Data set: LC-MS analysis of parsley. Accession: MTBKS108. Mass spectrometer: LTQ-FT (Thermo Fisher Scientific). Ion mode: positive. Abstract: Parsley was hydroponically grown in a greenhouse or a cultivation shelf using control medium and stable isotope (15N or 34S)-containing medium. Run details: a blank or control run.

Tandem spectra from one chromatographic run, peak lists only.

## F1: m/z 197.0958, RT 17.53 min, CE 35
#1 mz: 104.943, int: 100
#2 mz: 119.021, int: 33
#3 mz: 178.985, int: 5

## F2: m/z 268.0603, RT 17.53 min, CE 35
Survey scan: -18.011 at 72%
#1 mz: 212.019, int: 100
#2 mz: 225.182, int: 4
#3 mz: 227.005, int: 10
#4 mz: 249.792, int: 23
#5 mz: 252.196, int: 8

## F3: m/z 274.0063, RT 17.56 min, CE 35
#1 mz: 105.040, int: 5
#2 mz: 144.904, int: 6
#3 mz: 148.990, int: 15
#4 mz: 160.846, int: 7
#5 mz: 163.160, int: 9
#6 mz: 173.057, int: 5
#7 mz: 177.108, int: 10
#8 mz: 189.234, int: 5
#9 mz: 200.885, int: 10
#10 mz: 201.830, int: 7
#11 mz: 204.222, int: 6
#12 mz: 217.234, int: 9
#13 mz: 230.175, int: 11
#14 mz: 232.935, int: 100
#15 mz: 250.903, int: 18
#16 mz: 255.256, int: 26
#17 mz: 256.066, int: 63
#18 mz: 257.189, int: 14

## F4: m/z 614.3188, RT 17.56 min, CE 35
#1 mz: 288.307, int: 20
#2 mz: 357.283, int: 17
#3 mz: 403.221, int: 21
#4 mz: 436.067, int: 22
#5 mz: 462.227, int: 8
#6 mz: 509.287, int: 12
#7 mz: 533.780, int: 23
#8 mz: 542.748, int: 11
#9 mz: 567.741, int: 100
#10 mz: 568.540, int: 27
#11 mz: 569.544, int: 42
#12 mz: 572.766, int: 31
#13 mz: 575.967, int: 22
#14 mz: 578.668, int: 91
#15 mz: 580.010, int: 31
#16 mz: 590.547, int: 23
#17 mz: 594.639, int: 24
#18 mz: 596.229, int: 86

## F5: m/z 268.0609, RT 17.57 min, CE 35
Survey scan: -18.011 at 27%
#1 mz: 212.157, int: 100
#2 mz: 226.832, int: 18
#3 mz: 240.117, int: 7
#4 mz: 249.869, int: 25
#5 mz: 252.032, int: 5

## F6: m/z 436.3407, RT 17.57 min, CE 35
#1 mz: 149.047, int: 5
#2 mz: 390.465, int: 20
#3 mz: 391.139, int: 100
#4 mz: 417.950, int: 13

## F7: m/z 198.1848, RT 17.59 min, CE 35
#1 mz: 69.024, int: 49
#2 mz: 81.008, int: 57
#3 mz: 82.961, int: 99
#4 mz: 92.943, int: 36
#5 mz: 95.061, int: 59
#6 mz: 96.995, int: 100
#7 mz: 100.102, int: 39
#8 mz: 104.959, int: 80
#9 mz: 105.979, int: 78
#10 mz: 107.004, int: 67
#11 mz: 111.060, int: 36
#12 mz: 114.127, int: 36
#13 mz: 119.052, int: 28
#14 mz: 120.082, int: 24
#15 mz: 121.136, int: 53
#16 mz: 125.027, int: 39
#17 mz: 128.056, int: 32
#18 mz: 180.183, int: 50

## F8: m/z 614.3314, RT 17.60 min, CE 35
#1 mz: 307.115, int: 17
#2 mz: 356.699, int: 16
#3 mz: 482.012, int: 30
#4 mz: 496.946, int: 22
#5 mz: 513.789, int: 24
#6 mz: 521.311, int: 17
#7 mz: 543.739, int: 43
#8 mz: 567.782, int: 26
#9 mz: 571.762, int: 17
#10 mz: 572.376, int: 56
#11 mz: 572.981, int: 26
#12 mz: 575.844, int: 13
#13 mz: 577.005, int: 30
#14 mz: 585.964, int: 82
#15 mz: 588.680, int: 18
#16 mz: 592.208, int: 66
#17 mz: 596.499, int: 43
#18 mz: 597.698, int: 100

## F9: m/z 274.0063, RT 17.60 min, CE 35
#1 mz: 160.054, int: 11
#2 mz: 172.158, int: 9
#3 mz: 187.020, int: 9
#4 mz: 191.142, int: 11
#5 mz: 199.004, int: 9
#6 mz: 199.953, int: 11
#7 mz: 204.224, int: 8
#8 mz: 213.070, int: 11
#9 mz: 217.083, int: 27
#10 mz: 219.974, int: 8
#11 mz: 231.291, int: 16
#12 mz: 232.198, int: 16
#13 mz: 232.904, int: 100
#14 mz: 244.206, int: 21
#15 mz: 250.182, int: 9
#16 mz: 251.039, int: 14
#17 mz: 255.286, int: 59
#18 mz: 256.121, int: 65

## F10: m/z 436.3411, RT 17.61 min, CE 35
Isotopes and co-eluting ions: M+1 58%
#1 mz: 149.086, int: 6
#2 mz: 391.244, int: 100
#3 mz: 394.965, int: 4
#4 mz: 400.441, int: 4
#5 mz: 417.941, int: 9

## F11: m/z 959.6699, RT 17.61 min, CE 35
#1 mz: 881.012, int: 8
#2 mz: 905.050, int: 8
#3 mz: 923.497, int: 100
#4 mz: 932.537, int: 35
#5 mz: 940.666, int: 14
#6 mz: 941.866, int: 48
#7 mz: 946.053, int: 19

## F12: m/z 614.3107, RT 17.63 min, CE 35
#1 mz: 207.023, int: 29
#2 mz: 459.405, int: 29
#3 mz: 488.354, int: 21
#4 mz: 509.406, int: 40
#5 mz: 521.606, int: 14
#6 mz: 545.212, int: 55
#7 mz: 550.046, int: 59
#8 mz: 555.170, int: 19
#9 mz: 562.719, int: 23
#10 mz: 567.626, int: 91
#11 mz: 571.754, int: 78
#12 mz: 572.815, int: 100
#13 mz: 596.264, int: 79
